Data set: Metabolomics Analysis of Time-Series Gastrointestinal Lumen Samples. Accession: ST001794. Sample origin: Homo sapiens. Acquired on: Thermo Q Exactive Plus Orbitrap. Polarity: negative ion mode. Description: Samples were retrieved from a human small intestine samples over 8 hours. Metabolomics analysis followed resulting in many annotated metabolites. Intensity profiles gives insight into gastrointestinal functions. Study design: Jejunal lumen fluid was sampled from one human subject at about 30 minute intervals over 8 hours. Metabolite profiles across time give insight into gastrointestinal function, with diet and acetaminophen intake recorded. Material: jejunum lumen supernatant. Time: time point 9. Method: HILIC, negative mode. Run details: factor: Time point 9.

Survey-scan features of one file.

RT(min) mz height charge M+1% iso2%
9.29 161.0553 1.0e6 1 5 -
9.32 539.1372 6.4e5 1 22 29
9.33 549.1659 2.4e6 1 22 5
9.34 275.0877 1.5e6 1 11 2
9.35 135.0475 5.1e6 - - -
9.37 193.0340 4.6e6 1 7 1
9.39 135.0475 7.1e6 1 4 2
9.39 179.0547 5.1e6 1 7 -
9.39 233.0769 1.2e6 1 8 1
9.42 260.0880 1.4e6 1 8 1
9.42 232.0928 1.3e6 1 9 -
9.44 135.0284 6.9e5 - - -
9.44 549.1659 1.4e6 1 21 5
9.44 191.0185 1.0e6 1 7 -
9.48 219.0611 1.0e6 1 7 -
9.51 233.0768 7.3e5 1 9 -
9.52 232.0929 6.4e5 1 10 -
9.52 191.0657 1.7e6 1 7 2
9.54 188.0664 8.1e5 1 6 -
9.54 135.0284 6.5e5 - - -
9.55 218.0771 1.4e6 1 8 1
9.57 549.1659 2.5e6 1 21 6
9.57 539.1372 6.4e5 1 20 31
9.60 173.1029 1.4e7 1 7 9
9.60 180.1469 2.8e6 1 7 1
9.60 131.0810 1.5e6 1 5 -
9.61 159.0921 3.4e6 1 6 -
9.61 154.0607 3.1e6 1 7 -
9.62 218.0771 8.2e5 1 9 -
9.67 135.0284 1.6e6 1 4 1
9.67 153.1470 8.2e5 1 6 -
9.68 145.0967 3.9e6 1 0 -
9.68 165.0390 1.5e6 1 5 1
9.68 195.0497 6.3e5 1 8 -
9.68 91.0021 9.5e5 - - -
9.69 225.0982 1.1e6 1 9 -
9.71 275.0990 7.8e5 1 9 1
9.92 333.0583 1.2e6 1 10 3
9.98 191.0547 2.1e7 1 8 -
9.98 383.1183 4.1e6 1 16 3
10.01 135.0475 7.5e5 - - -
10.06 96.9585 2.0e7 1 0 4
10.06 194.9261 6.2e6 - - -
10.06 289.0226 1.2e6 1 8 4
10.06 216.9082 7.5e5 - - -
10.07 191.0186 1.5e6 1 7 -
10.08 96.9586 5.3e6 - - -
10.08 307.1501 7.7e5 1 13 2
10.10 158.9770 2.8e6 - - -
10.11 96.9586 7.3e5 - - -
10.12 158.9771 4.1e6 1 12 15
10.30 383.1183 1.3e6 1 16 4
10.36 165.0390 9.7e5 - - -
10.36 405.1002 7.2e5 1 16 4
10.47 91.0021 8.7e5 - - -
10.48 174.9547 5.1e6 - - -
11.17 160.8406 6.5e5 - - -
11.17 162.8377 6.3e5 - - -
11.27 160.8406 7.5e5 - - -
11.33 160.8406 7.6e5 - - -
11.33 162.8377 7.0e5 - - -
11.41 162.8377 6.6e5 - - -
11.46 162.8377 6.9e5 - - -
11.49 146.9371 6.5e5 - - -
11.57 146.9371 6.6e5 - - -
11.60 160.8406 7.7e5 - - -
11.64 146.9371 6.7e5 1 3 -
11.68 180.9721 1.1e6 - - -
11.68 190.9272 8.1e5 1 3 -
11.68 146.9371 7.1e5 - - -
11.69 91.0021 8.1e5 - - -
11.70 162.8377 8.9e5 - - -
11.71 178.9765 8.0e5 1 4 -
11.76 162.8377 8.4e5 - - -
11.76 146.9371 6.7e5 1 3 -
11.80 162.8377 9.0e5 - - -
11.82 162.8377 9.9e5 - - -
11.83 146.9371 6.8e5 - - -
11.89 160.8406 1.1e6 - - -
11.89 162.8377 1.0e6 - - -
11.96 91.0021 8.2e5 - - -
12.00 162.8377 1.2e6 - - -
12.10 162.8377 1.3e6 - - -
12.10 91.0022 8.4e5 - - -
12.16 91.0022 8.4e5 - - -
12.17 112.9841 6.2e5 - - -
12.18 162.8377 1.2e6 - - -
12.20 162.8377 1.4e6 - - -
12.21 91.0022 8.4e5 - - -
12.29 112.9841 6.8e5 - - -
12.38 112.9841 7.1e5 - - -
12.40 91.0022 8.8e5 - - -
12.45 112.9841 7.5e5 - - -
12.59 91.0022 8.7e5 - - -
12.59 112.9841 7.9e5 - - -
12.59 160.8407 1.7e6 - - -
12.59 162.8377 1.6e6 1 2 32
12.62 112.9841 8.0e5 - - -
12.65 162.8377 1.5e6 - - -
12.72 112.9841 8.7e5 - - -
12.89 112.9841 9.0e5 - - -
12.95 91.0022 8.6e5 - - -
13.02 112.9841 9.0e5 - - -
13.05 91.0022 8.0e5 - - -
13.06 112.9841 8.8e5 - - -
13.08 91.0021 7.9e5 - - -
13.09 112.9841 9.3e5 - - -
13.10 162.8377 1.2e6 - - -
13.12 91.0022 8.4e5 - - -
13.20 162.8377 1.1e6 - - -
13.20 91.0022 8.5e5 - - -
13.29 91.0022 8.7e5 - - -
13.41 91.0022 8.8e5 - - -
13.41 162.8382 7.2e5 - - -
13.44 160.8407 8.7e5 - - -
13.44 162.8377 8.2e5 - - -
13.47 112.9841 8.3e5 - - -
13.49 162.8382 7.3e5 - - -
13.49 112.9841 8.3e5 - - -
13.50 91.0022 8.4e5 - - -
13.54 112.9841 8.3e5 - - -
13.54 162.8377 6.8e5 - - -
13.55 91.0022 8.6e5 - - -
13.60 91.0022 8.2e5 - - -
13.63 112.9841 7.9e5 - - -
13.68 116.9270 6.5e5 - - -
13.69 116.9270 6.4e5 - - -
13.70 91.0022 8.8e5 - - -
13.72 112.9841 7.7e5 - - -
13.73 116.9270 6.8e5 - - -
13.78 116.9270 7.1e5 - - -
13.80 116.9270 7.5e5 - - -
13.81 112.9841 7.3e5 - - -
13.83 116.9270 7.5e5 - - -
13.87 116.9270 7.8e5 - - -
13.88 91.0022 8.5e5 - - -
13.89 91.0022 8.5e5 - - -
13.90 112.9841 7.0e5 - - -
13.90 116.9270 8.0e5 - - -
13.91 116.9270 8.1e5 - - -
13.92 112.9841 7.2e5 - - -
13.92 91.0021 8.9e5 - - -
13.94 112.9841 7.1e5 - - -
13.96 116.9270 8.5e5 - - -
13.98 116.9270 8.7e5 - - -
14.00 112.9841 7.0e5 - - -
14.00 116.9270 8.6e5 - - -
14.02 116.9270 8.8e5 - - -
14.02 91.0022 8.5e5 - - -
14.05 116.9270 9.1e5 - - -
14.07 91.0022 8.7e5 - - -
14.15 116.9270 9.4e5 - - -
14.16 92.9265 6.5e5 - - -
14.18 91.0022 8.9e5 - - -
14.20 116.9270 1.0e6 - - -
14.21 100.9321 7.8e5 - - -
14.22 116.9270 1.0e6 - - -
14.22 100.9321 8.2e5 - - -
14.22 92.9265 6.3e5 - - -
14.24 91.0022 8.7e5 - - -
14.25 92.9265 6.6e5 - - -
14.25 116.9270 1.0e6 - - -
14.25 100.9321 8.9e5 - - -
14.28 116.9270 1.1e6 - - -
14.30 91.0022 8.6e5 - - -
14.31 100.9321 9.8e5 - - -
14.31 116.9270 1.1e6 - - -
14.35 116.9270 1.1e6 - - -
14.35 92.9265 6.6e5 - - -
14.36 91.0022 9.1e5 - - -
14.39 116.9270 1.2e6 - - -
14.39 115.9192 7.7e5 - - -
14.40 100.9321 1.3e6 - - -
14.40 116.9270 1.2e6 - - -
14.47 115.9192 1.0e6 - - -
14.47 91.0022 9.1e5 - - -
14.47 116.9270 1.3e6 - - -
14.47 92.9265 6.4e5 - - -
14.49 100.9321 1.7e6 - - -
14.49 116.9270 1.3e6 - - -
14.49 115.9192 8.8e5 - - -
14.49 91.0021 8.6e5 - - -
14.52 92.9265 6.2e5 - - -
14.52 115.9192 1.1e6 - - -
14.55 92.9265 6.7e5 - - -
14.57 91.0021 9.0e5 - - -
14.57 116.9270 1.3e6 - - -
14.57 115.9192 1.4e6 - - -
14.61 92.9265 6.3e5 - - -
14.62 144.9220 6.8e5 - - -
14.64 91.0021 8.8e5 - - -
14.64 116.9270 1.2e6 - - -
14.65 100.9321 2.3e6 - - -
14.65 144.9220 7.0e5 - - -
14.66 116.9270 1.3e6 - - -
14.67 100.9321 2.4e6 1 0 -
14.68 144.9220 8.1e5 - - -
14.68 115.9192 1.5e6 - - -
14.68 116.9270 1.3e6 - - -
14.70 116.9270 1.2e6 - - -
